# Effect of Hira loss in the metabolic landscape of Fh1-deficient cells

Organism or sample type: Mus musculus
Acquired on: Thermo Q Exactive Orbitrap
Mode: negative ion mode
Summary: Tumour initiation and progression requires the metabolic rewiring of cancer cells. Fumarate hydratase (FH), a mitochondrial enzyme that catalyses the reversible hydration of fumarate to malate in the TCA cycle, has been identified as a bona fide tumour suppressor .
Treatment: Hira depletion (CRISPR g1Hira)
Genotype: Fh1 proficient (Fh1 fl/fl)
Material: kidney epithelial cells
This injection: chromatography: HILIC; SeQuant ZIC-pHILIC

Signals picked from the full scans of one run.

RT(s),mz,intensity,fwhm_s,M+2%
230,270.739,1.5e5,25,-
230,110.000,9.4e4,17,-
231,444.200,6.9e5,14,-
232,273.077,6.1e5,10,-
232,300.121,1.4e5,8,-
232,266.064,1.3e5,15,-
233,235.954,1.3e6,15,-
233,313.932,5.9e5,13,-
233,247.094,3.6e5,14,-
233,449.179,2.3e5,14,-
233,152.003,1.7e5,14,-
233,125.900,1.4e5,15,-
233,237.951,1.1e5,8,-
233,484.165,1.0e5,8,-
234,465.189,1.5e5,9,-
234,168.059,1.1e5,7,-
234,424.101,9.9e4,6,-
235,213.013,5.6e5,17,-
235,130.082,4.6e5,7,-
235,236.060,3.3e5,12,-
235,224.763,1.9e5,24,-
235,236.954,1.8e5,10,-
235,130.127,1.3e5,6,-
235,220.767,1.2e5,20,-
236,130.082,5.2e5,15,-
236,158.083,3.5e5,17,-
236,280.079,2.4e5,13,-
236,130.079,1.4e5,9,-
236,382.207,1.4e5,8,-
236,155.072,1.2e5,8,-
238,73.029,4.8e5,59,-
239,128.073,4.8e5,8,-
239,191.031,3.1e5,15,-
239,325.156,1.7e5,10,-
240,177.034,4.3e5,15,-
240,131.085,4.0e5,14,-
240,701.237,1.5e5,9,-
240,327.998,1.2e5,7,-
241,129.033,1.1e6,10,-
241,176.057,5.1e5,17,-
241,128.045,3.1e5,15,-
241,82.030,2.4e5,20,-
241,194.119,2.1e5,15,-
241,280.064,1.8e5,21,-
241,215.093,1.5e5,12,-
241,125.901,1.4e5,12,-
241,327.109,1.4e5,10,-
241,255.088,1.4e5,17,-
241,226.013,1.2e5,12,-
242,128.074,5.4e5,9,-
242,128.028,4.0e5,18,-
242,418.188,1.4e5,17,-
242,112.041,1.3e5,6,-
242,304.006,1.2e5,14,-
243,227.961,4.6e5,16,-
243,550.213,2.3e5,23,-
243,112.052,2.2e5,13,-
243,430.085,2.1e5,13,-
243,461.161,1.4e5,12,-
243,205.160,1.3e5,6,-
243,221.150,1.2e5,13,-
243,641.174,1.1e5,16,-
243,185.093,1.1e5,21,-
245,490.149,3.3e5,17,-
245,78.919,2.6e5,12,-
245,510.247,1.7e5,15,-
245,199.098,1.5e5,10,-
245,131.043,1.4e5,9,-
245,141.003,1.2e5,8,-
245,93.001,1.2e5,7,-
246,150.017,6.2e5,25,-
246,360.716,2.7e5,7,-
246,306.077,1.5e5,17,-
246,275.093,1.2e5,14,-
246,223.029,1.2e5,14,-
246,239.130,1.1e5,21,-
246,295.034,1.1e5,10,-
247,129.033,9.0e5,7,-
247,85.029,4.0e5,148,-
247,303.001,3.3e5,22,-
247,122.976,1.3e5,15,-
248,215.838,3.1e5,10,-
248,379.979,2.9e5,21,-
248,362.715,2.0e5,7,-
248,131.010,1.1e5,12,-
248,268.779,1.1e5,14,-
249,140.987,6.8e5,14,-
249,128.074,3.1e5,8,-
249,80.917,2.9e5,23,-
249,314.728,1.5e5,12,-
249,224.804,9.7e4,7,-
250,138.020,8.6e5,20,-
250,165.077,1.9e5,15,-
250,224.763,1.4e5,8,-
250,294.120,1.2e5,9,-
251,312.729,1.2e5,14,-
253,189.088,3.2e5,18,-
253,317.080,1.9e5,10,-
253,205.160,1.2e5,152,-
254,116.035,9.5e5,7,-
254,80.965,4.3e5,42,-
254,303.998,2.4e5,22,-
254,130.051,1.4e5,18,-
254,297.071,1.0e5,8,-
255,178.072,2.2e5,16,-
255,141.075,1.2e5,140,-
255,145.015,1.1e5,15,-
255,317.140,1.1e5,17,-
255,201.041,1.0e5,64,-
256,208.029,3.5e5,22,-
256,146.040,1.8e5,6,-
256,325.157,1.7e5,34,-
256,181.062,1.5e5,42,-
256,130.095,1.4e5,46,-
256,155.072,1.3e5,14,-
257,74.025,7.3e5,7,-
257,253.051,4.3e5,17,-
257,269.104,4.1e5,49,-
257,126.020,4.0e5,25,-
257,386.183,3.1e5,30,-
257,188.076,2.9e5,21,-
257,195.045,1.6e5,15,-
257,84.045,1.3e5,23,-
257,252.136,1.1e5,27,-
257,314.141,1.0e5,9,-
257,395.244,9.5e4,18,-
258,130.082,5.6e5,15,-
258,116.072,4.4e5,24,-
258,224.791,2.1e5,37,-
258,71.014,2.0e5,25,-
258,130.126,1.4e5,8,-
258,96.009,1.4e5,163,-
258,70.030,1.3e5,22,-
258,344.151,1.2e5,22,-
260,381.204,6.7e5,18,-
260,144.030,6.5e5,24,-
260,130.093,6.5e5,13,-
260,130.092,4.7e5,16,-
260,328.156,3.6e5,32,-
260,132.092,3.2e5,14,-
260,130.094,2.8e5,17,-
260,130.048,1.4e5,15,-
260,220.793,1.4e5,109,-
260,275.093,1.4e5,43,-
260,341.176,1.1e5,9,-
260,130.097,1.0e5,13,-
260,247.138,1.0e5,6,-
260,177.092,1.0e5,155,-
261,74.025,8.3e5,10,-
261,130.083,4.9e5,12,-
261,342.136,3.0e5,30,-
261,304.053,2.7e5,10,-
261,146.052,2.7e5,21,-
261,146.040,2.2e5,12,-
261,222.792,2.1e5,108,-
261,145.062,1.3e5,8,-
262,125.901,1.4e5,24,-
262,127.051,9.8e4,30,-
263,239.112,2.5e5,48,-
263,361.039,1.4e5,17,-
263,130.127,1.3e5,15,-
264,104.035,3.3e5,25,-
264,283.069,1.5e5,15,-
264,167.054,1.1e5,34,-
264,79.956,9.6e4,132,-
265,203.057,1.2e5,118,-
266,293.100,2.1e5,19,-
266,125.097,1.2e5,162,-
266,209.042,9.8e4,22,-
268,146.041,2.1e5,13,-
268,147.043,1.7e5,20,-
268,357.135,1.4e5,23,-
269,320.012,1.2e6,21,-
269,148.050,3.4e5,28,-
269,267.074,2.0e5,14,-
269,397.989,1.5e5,16,-
269,115.921,1.2e5,29,-
270,146.040,2.7e5,20,-
270,189.077,1.0e5,49,-
271,98.025,4.2e5,30,-
271,146.051,2.0e5,23,-
271,176.003,1.6e5,22,-
271,114.020,1.4e5,156,-
272,254.104,2.3e5,58,-
272,211.062,2.0e5,131,-
272,194.119,1.7e5,38,-
272,350.121,1.6e5,19,-
272,184.109,1.1e5,142,-
273,148.050,3.2e5,13,-
273,399.987,2.5e5,17,-
273,178.816,2.3e5,23,-
273,116.929,2.0e5,118,-
273,231.088,1.0e5,36,-
275,319.077,6.8e5,14,10
275,243.088,3.3e5,74,-
275,310.130,2.9e5,57,-
275,170.102,1.6e5,30,-
275,242.104,1.2e5,52,-
275,180.813,1.1e5,24,-
275,366.000,9.3e4,19,-
